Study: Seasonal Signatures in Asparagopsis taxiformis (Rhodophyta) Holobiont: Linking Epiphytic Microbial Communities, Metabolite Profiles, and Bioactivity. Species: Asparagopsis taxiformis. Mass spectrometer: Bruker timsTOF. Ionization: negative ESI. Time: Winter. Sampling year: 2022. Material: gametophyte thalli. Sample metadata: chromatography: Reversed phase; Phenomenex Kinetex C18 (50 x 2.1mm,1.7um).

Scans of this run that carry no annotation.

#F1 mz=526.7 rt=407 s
126.9 999
158.8 115

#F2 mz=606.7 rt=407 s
126.9 999
404.0 156

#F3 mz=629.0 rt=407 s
116.9 685
126.9 871
401.1 557
512.1 528
513.1 571
547.0 970
548.0 685
549.0 842
550.0 542
593.0 699
629.0 999

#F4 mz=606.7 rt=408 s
126.9 999

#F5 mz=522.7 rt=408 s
126.9 999

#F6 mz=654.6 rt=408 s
126.9 999

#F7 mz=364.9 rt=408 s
305.2 999

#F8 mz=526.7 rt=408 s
126.9 999
285.0 225

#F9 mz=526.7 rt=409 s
126.9 999
158.8 207
162.8 301
203.0 175
284.0 216
293.8 248
364.9 239
366.9 261

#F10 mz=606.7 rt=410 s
126.9 999
190.9 168

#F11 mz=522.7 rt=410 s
126.9 999
169.0 364
347.3 430

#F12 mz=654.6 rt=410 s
126.9 999

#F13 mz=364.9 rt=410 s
126.9 999

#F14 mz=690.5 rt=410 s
126.9 999
360.8 111
400.8 332
402.7 395
404.7 250

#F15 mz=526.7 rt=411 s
126.9 999
203.0 209
285.0 230
364.9 307

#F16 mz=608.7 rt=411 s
126.9 999

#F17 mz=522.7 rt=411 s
126.9 999

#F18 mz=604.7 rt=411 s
126.9 999
398.8 300

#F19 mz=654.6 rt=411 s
126.9 999

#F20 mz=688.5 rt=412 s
124.9 113
126.9 999
218.8 130
244.8 110
400.7 368
402.7 173
480.7 173
482.7 130

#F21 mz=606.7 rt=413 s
126.9 999
174.8 190

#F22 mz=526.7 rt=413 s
126.9 999
172.8 393
283.0 584
285.0 468

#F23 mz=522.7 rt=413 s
126.9 999
364.9 317

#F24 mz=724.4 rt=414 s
116.9 221
126.9 999
180.8 216
370.7 206
370.8 191
372.8 206
374.8 387
402.7 361
402.8 251
436.8 206
560.7 201

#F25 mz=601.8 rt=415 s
126.9 999

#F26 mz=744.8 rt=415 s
103.9 168
126.9 805
172.8 145
216.8 138
216.8 148
421.1 999
422.1 427
423.1 151
458.0 155
501.0 125
503.0 171

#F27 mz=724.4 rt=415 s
126.9 999
216.8 207
370.8 254
374.8 326
661.2 228

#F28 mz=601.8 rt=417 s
126.9 999
252.8 321

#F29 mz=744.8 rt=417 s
126.9 561
174.8 186
182.8 146
214.8 182
216.8 266
421.1 999
422.1 456
422.1 211
423.1 200
502.0 281
503.0 226
583.0 175

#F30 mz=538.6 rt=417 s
126.9 999

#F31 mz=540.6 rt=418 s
126.9 999

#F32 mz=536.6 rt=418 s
126.9 999
170.8 411
298.9 403

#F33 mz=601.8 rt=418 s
126.9 999
129.0 245
250.8 716

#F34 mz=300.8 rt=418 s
174.8 999

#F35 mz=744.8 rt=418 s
116.9 160
126.9 999
212.0 189
216.8 403
218.8 227
406.1 164
421.1 978
422.1 290
503.0 222

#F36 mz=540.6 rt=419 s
126.9 999

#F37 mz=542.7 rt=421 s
126.9 999

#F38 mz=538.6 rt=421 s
126.9 999

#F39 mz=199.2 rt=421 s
199.2 999

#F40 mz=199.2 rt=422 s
199.2 999

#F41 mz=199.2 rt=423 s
199.2 999

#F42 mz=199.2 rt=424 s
199.2 999

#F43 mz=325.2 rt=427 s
325.2 999

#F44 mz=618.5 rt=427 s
126.9 999

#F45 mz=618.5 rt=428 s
126.9 999
190.9 193
216.8 164

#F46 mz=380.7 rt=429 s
217.0 999

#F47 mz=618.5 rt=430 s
126.9 999

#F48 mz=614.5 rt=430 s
126.9 999

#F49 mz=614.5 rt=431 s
126.9 999

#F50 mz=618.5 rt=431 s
126.9 999
321.9 221

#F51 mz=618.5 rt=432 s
126.9 999
330.8 129
363.1 129
368.8 129

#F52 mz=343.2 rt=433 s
343.2 999

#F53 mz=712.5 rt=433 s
126.9 999
350.7 48

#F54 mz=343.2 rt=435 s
343.2 999

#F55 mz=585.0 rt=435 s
126.9 999
475.0 431
511.0 411
513.0 411
547.0 255
549.0 353
583.0 255
583.0 346
585.0 529

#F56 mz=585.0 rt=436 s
126.9 920
191.1 215
475.0 350
477.1 282
511.0 299
549.0 457
551.0 237
583.0 497
585.0 999

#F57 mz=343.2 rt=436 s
343.2 999

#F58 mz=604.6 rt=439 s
126.9 999

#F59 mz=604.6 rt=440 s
126.9 999
433.2 224
567.0 205

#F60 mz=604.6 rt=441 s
126.9 999
491.1 297
530.0 226
531.0 226
565.0 232
566.0 238
567.0 529
603.0 256
603.0 619
605.0 309

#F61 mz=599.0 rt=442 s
114.9 128
126.9 165
489.1 141
491.1 133
525.0 133
525.0 100
527.0 277
528.0 167
561.0 161
562.0 92
563.0 550
565.0 318
585.9 86
597.0 120
599.0 999

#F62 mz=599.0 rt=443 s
114.5 33
114.9 67
116.9 60
126.9 89
411.1 41
453.1 68
455.1 78
489.1 113
491.1 169
493.1 53
525.0 139
526.0 60
527.0 305
528.0 26
529.0 34
561.0 220
562.0 74
563.0 417
564.0 73
565.0 194
597.0 187
599.0 999

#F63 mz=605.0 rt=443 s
126.9 542
203.0 212
455.1 330
487.1 207
492.1 186
493.1 169
529.0 313
531.0 186
565.0 169
566.0 275
567.0 626
568.0 356
569.0 241
569.0 326
603.0 940
605.0 999
